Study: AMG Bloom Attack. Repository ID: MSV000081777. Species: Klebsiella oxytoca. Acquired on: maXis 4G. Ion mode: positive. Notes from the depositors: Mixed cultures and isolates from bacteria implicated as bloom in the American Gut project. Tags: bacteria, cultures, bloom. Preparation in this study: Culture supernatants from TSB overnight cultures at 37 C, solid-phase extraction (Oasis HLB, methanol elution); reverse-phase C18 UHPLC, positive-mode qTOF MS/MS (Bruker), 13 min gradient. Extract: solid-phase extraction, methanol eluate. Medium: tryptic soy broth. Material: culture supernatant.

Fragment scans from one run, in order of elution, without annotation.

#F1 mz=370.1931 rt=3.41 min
86.091|21 105.066|3 132.049|6 160.043|24 178.051|84 179.056|9 183.140|13 184.141|4 188.038|12 206.046|40 207.047|5 211.132|10 217.062|4 229.144|66 230.148|4 255.109|3 256.127|3 273.122|100 274.124|15 301.116|68 302.114|10 303.121|3

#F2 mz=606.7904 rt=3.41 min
136.068|53 155.072|17 211.131|15 213.079|16 217.125|19 229.102|12 229.144|15 230.101|100 231.105|12 252.121|20 253.174|11 265.140|13 281.189|15 337.199|16 342.170|11 344.166|18 345.169|13 365.202|34 375.170|15 472.209|11 583.284|27 595.299|12

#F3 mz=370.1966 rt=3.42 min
86.092|16 160.044|7 178.054|47 179.054|2 183.142|18 184.137|3 188.038|7 206.048|31 207.052|3 211.138|12 217.064|2 229.146|69 230.148|6 231.152|2 242.128|3 255.117|4 273.124|100 274.128|17 301.117|77 302.122|11 303.126|2

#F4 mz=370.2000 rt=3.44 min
86.093|8 132.052|3 132.094|3 133.036|2 160.045|12 178.054|54 179.060|7 183.143|16 184.148|5 188.040|5 206.048|33 207.053|6 211.139|8 212.141|3 217.062|3 229.148|72 230.150|8 273.126|100 274.128|8 301.121|75 302.120|15

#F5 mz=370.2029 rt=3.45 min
86.092|20 116.067|6 136.072|8 147.048|6 160.043|9 178.058|37 179.058|7 183.057|5 183.137|6 184.076|6 186.095|7 188.045|6 206.049|32 211.141|8 229.149|63 230.148|13 269.130|8 273.127|100 274.122|7 301.123|64 302.130|14 360.178|5

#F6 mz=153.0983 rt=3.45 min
80.047|5 90.944|4 92.047|3 97.063|4 107.058|4 111.060|5 121.075|4 122.081|7 123.090|16 124.072|3 131.968|3 134.078|4 135.088|17 135.120|4 138.079|4 153.099|100

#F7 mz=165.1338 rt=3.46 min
82.061|19 102.969|17 105.065|10 108.060|23 109.070|21 120.080|17 120.975|8 122.056|12 122.077|23 122.091|24 124.069|33 133.081|18 137.105|13 139.098|14 139.120|22 142.140|21 143.989|19 146.082|16 147.089|29 150.074|16 150.113|22 165.132|100

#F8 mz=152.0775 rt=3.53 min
87.021|40 93.066|28 97.991|35 105.025|42 111.063|39 114.037|79 117.043|26 118.053|24 122.084|57 123.043|34 123.091|68 124.094|37 129.062|35 134.006|26 135.051|35 135.090|100 136.067|29 138.068|31 140.061|22 148.042|29 150.077|78 152.075|39

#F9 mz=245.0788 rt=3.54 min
98.056|11 120.081|25 125.070|13 130.007|10 131.043|6 137.070|4 154.073|8 160.075|6 171.021|4 172.114|5 189.141|6 205.058|5 213.074|8 213.210|10 217.090|6 217.140|7 221.153|10 228.116|7 233.089|4 241.129|8 242.107|10 245.079|100

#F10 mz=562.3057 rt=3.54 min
84.044|13 120.078|15 130.065|44 153.099|7 199.107|7 217.084|11 217.135|8 218.094|16 227.106|10 243.087|13 245.107|39 246.113|9 249.159|38 256.100|13 257.107|57 258.114|11 303.117|14 312.190|8 344.186|10 431.171|100 432.167|23 443.177|17

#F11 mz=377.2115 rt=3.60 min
81.063|5 86.095|5 118.086|6 120.080|74 121.086|6 136.069|6 148.076|32 164.069|4 166.087|100 167.089|14 179.111|7 184.134|15 192.075|14 193.079|5 229.155|21 287.151|38 289.103|5 315.145|17 331.114|7 332.111|5 343.197|5 375.192|8

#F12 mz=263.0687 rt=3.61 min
82.025|6 86.097|10 98.062|10 108.055|6 136.069|6 148.012|8 155.077|6 157.131|7 166.088|5 175.099|5 179.148|8 190.054|5 197.126|5 217.131|8 220.058|6 220.123|5 223.056|5 232.119|6 233.120|7 247.182|5 261.128|9 263.068|100
